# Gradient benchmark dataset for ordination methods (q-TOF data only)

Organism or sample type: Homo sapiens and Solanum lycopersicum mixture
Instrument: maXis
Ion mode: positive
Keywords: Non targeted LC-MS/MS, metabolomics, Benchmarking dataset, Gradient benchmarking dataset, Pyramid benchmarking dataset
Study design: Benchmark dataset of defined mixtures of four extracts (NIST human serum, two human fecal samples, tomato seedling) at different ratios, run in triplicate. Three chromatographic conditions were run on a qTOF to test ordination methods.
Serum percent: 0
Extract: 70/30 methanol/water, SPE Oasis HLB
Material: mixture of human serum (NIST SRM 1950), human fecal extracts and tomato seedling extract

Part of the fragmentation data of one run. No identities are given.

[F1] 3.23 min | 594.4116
121.065;35%
140.108;16%
145.101;12%
147.047;14%
161.133;44%
255.213;100%
256.215;45%
273.217;25%
435.274;26%
458.153;29%
560.391;12%
576.386;87%
577.401;48%
578.406;12%

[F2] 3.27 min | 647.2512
124.127;45%
147.044;46%
169.924;47%
191.071;44%
326.117;56%
385.216;55%
414.912;44%
622.017;46%
632.227;46%
643.992;100%

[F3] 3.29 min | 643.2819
121.065;28%
133.030;17%
149.062;26%
164.071;15%
175.040;22%
177.056;100%
201.056;63%
293.076;11%
307.094;11%
312.121;14%
325.106;59%
462.191;68%
463.197;12%
602.021;34%

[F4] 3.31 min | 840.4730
327.163;39%
528.764;33%
622.037;100%

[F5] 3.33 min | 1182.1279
145.050;30%
163.061;40%
259.086;23%
295.106;23%
397.305;19%
399.327;26%
415.325;17%
416.348;22%
417.339;100%
418.341;38%
578.407;61%
579.391;46%
1034.542;56%
1035.560;29%

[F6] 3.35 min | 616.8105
115.037;11%
145.026;15%
147.121;16%
161.132;22%
177.056;100%
339.113;15%
339.224;36%
416.355;52%
455.983;19%
475.997;19%
477.993;13%
540.005;57%
558.019;20%
576.394;12%

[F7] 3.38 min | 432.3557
112.075;9%
149.101;5%
159.116;10%
161.134;23%
163.115;5%
255.211;23%
273.223;67%
274.227;13%
412.324;23%
413.321;17%
414.335;100%
415.340;22%
416.343;5%
430.328;6%

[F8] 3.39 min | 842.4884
147.048;100%
239.106;61%
263.081;62%
577.655;49%

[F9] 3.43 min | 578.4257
114.091;27%
126.124;15%
147.116;15%
159.120;30%
161.046;15%
161.102;14%
161.135;68%
177.059;13%
255.211;100%
256.221;21%
435.274;16%
560.392;47%
561.398;21%
576.390;57%

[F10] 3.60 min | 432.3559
112.077;20%
113.082;3%
124.114;3%
161.133;7%
255.212;4%
273.223;8%
414.336;100%
415.339;30%
416.340;4%

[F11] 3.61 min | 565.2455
147.047;26%
157.097;3%
223.070;3%
261.054;3%
263.073;23%
264.077;5%
265.089;12%
282.108;11%
291.065;100%
292.069;21%
311.127;3%
339.219;3%
428.149;6%
446.161;5%

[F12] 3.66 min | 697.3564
211.140;12%
228.082;12%
469.205;100%
470.208;29%
622.010;23%
651.162;14%
695.330;17%
